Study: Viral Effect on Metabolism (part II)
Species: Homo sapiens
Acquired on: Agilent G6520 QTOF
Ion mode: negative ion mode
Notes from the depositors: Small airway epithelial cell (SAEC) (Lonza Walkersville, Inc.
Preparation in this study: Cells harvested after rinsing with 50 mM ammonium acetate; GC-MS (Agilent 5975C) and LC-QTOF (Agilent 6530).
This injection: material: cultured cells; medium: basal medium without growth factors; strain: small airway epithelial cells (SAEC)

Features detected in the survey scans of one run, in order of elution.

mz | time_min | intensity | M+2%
279.230 | 3.59 | 1.2e3 | -
134.047 | 3.61 | 1.8e3 | -
254.023 | 3.61 | 1.8e3 | -
461.292 | 3.61 | 1.5e3 | -
250.144 | 3.62 | 2.0e3 | -
434.285 | 3.62 | 1.4e3 | -
234.053 | 3.62 | 1.3e3 | -
233.154 | 3.62 | 1.2e3 | -
344.993 | 3.64 | 1.9e3 | -
367.357 | 3.66 | 2.3e3 | -
263.103 | 3.67 | 1.9e3 | -
443.086 | 3.67 | 1.5e3 | -
267.230 | 3.67 | 1.5e3 | -
369.103 | 3.67 | 1.5e3 | -
287.046 | 3.67 | 1.4e3 | -
377.193 | 3.67 | 1.3e3 | -
271.227 | 3.67 | 1.2e3 | -
272.082 | 3.69 | 1.4e3 | -
352.856 | 3.69 | 1.4e3 | -
377.186 | 3.69 | 1.4e3 | -
365.251 | 3.69 | 1.4e3 | -
341.104 | 3.69 | 1.2e3 | -
391.234 | 3.71 | 1.3e3 | -
390.249 | 3.71 | 1.2e3 | -
279.234 | 3.71 | 1.2e3 | -
195.047 | 3.72 | 1.7e3 | -
301.077 | 3.72 | 1.2e3 | -
178.987 | 3.72 | 1.2e3 | -
234.049 | 3.74 | 1.8e3 | -
304.169 | 3.74 | 1.2e3 | -
372.112 | 3.76 | 1.9e3 | -
449.281 | 3.76 | 1.3e3 | -
273.020 | 3.76 | 1.2e3 | -
447.272 | 3.77 | 1.8e3 | -
277.057 | 3.77 | 1.3e3 | -
196.999 | 3.79 | 2.2e3 | -
339.326 | 3.79 | 1.8e3 | -
459.302 | 3.79 | 1.3e3 | -
416.263 | 3.81 | 2.0e3 | -
383.121 | 3.82 | 2.0e3 | -
352.092 | 3.82 | 1.5e3 | -
307.157 | 3.82 | 1.4e3 | -
344.995 | 3.84 | 1.5e3 | -
473.284 | 3.84 | 1.3e3 | -
272.087 | 3.86 | 1.3e3 | -
226.081 | 3.87 | 1.3e3 | -
307.018 | 3.89 | 1.8e3 | -
212.072 | 3.89 | 1.4e3 | -
418.247 | 3.89 | 1.4e3 | -
416.269 | 3.91 | 1.9e3 | -
341.109 | 3.91 | 1.2e3 | -
474.280 | 3.91 | 1.2e3 | -
276.104 | 3.91 | 1.2e3 | -
245.037 | 3.94 | 1.2e3 | -
316.066 | 3.96 | 1.4e3 | -
423.102 | 3.96 | 1.2e3 | -
316.062 | 3.97 | 1.8e3 | -
250.035 | 3.97 | 1.4e3 | -
304.170 | 3.97 | 1.2e3 | -
446.269 | 3.97 | 1.2e3 | -
457.106 | 3.99 | 1.3e3 | -
207.012 | 3.99 | 1.3e3 | -
244.986 | 3.99 | 1.3e3 | -
347.084 | 4.02 | 1.5e3 | -
327.018 | 4.04 | 1.8e3 | -
434.281 | 4.04 | 1.3e3 | -
463.286 | 4.04 | 1.3e3 | -
263.099 | 4.06 | 1.8e3 | -
345.001 | 4.06 | 1.6e3 | -
265.028 | 4.07 | 1.8e3 | -
941.000 | 4.07 | 1.6e3 | -
339.198 | 4.07 | 1.6e3 | -
727.994 | 4.07 | 1.4e3 | -
261.124 | 4.09 | 1.6e3 | -
407.277 | 4.09 | 1.5e3 | -
419.239 | 4.09 | 1.4e3 | -
608.381 | 4.09 | 1.3e3 | -
267.032 | 4.09 | 1.3e3 | -
322.164 | 4.11 | 1.9e3 | -
241.073 | 4.11 | 1.6e3 | -
418.250 | 4.11 | 1.3e3 | -
207.013 | 4.12 | 1.3e3 | -
261.126 | 4.14 | 1.4e3 | -
277.056 | 4.14 | 1.4e3 | -
391.087 | 4.14 | 1.3e3 | -
157.032 | 4.17 | 1.4e3 | -
446.272 | 4.17 | 1.2e3 | -
263.103 | 4.19 | 2.2e3 | -
327.014 | 4.19 | 1.9e3 | -
318.148 | 4.19 | 1.9e3 | -
443.090 | 4.19 | 1.5e3 | -
780.028 | 4.19 | 1.2e3 | -
365.260 | 4.21 | 2.2e3 | -
295.179 | 4.21 | 1.5e3 | -
301.078 | 4.21 | 1.2e3 | -
495.328 | 4.22 | 1.9e3 | -
145.033 | 4.22 | 1.7e3 | -
366.108 | 4.22 | 1.6e3 | -
477.315 | 4.22 | 1.5e3 | -
347.013 | 4.24 | 1.2e3 | -
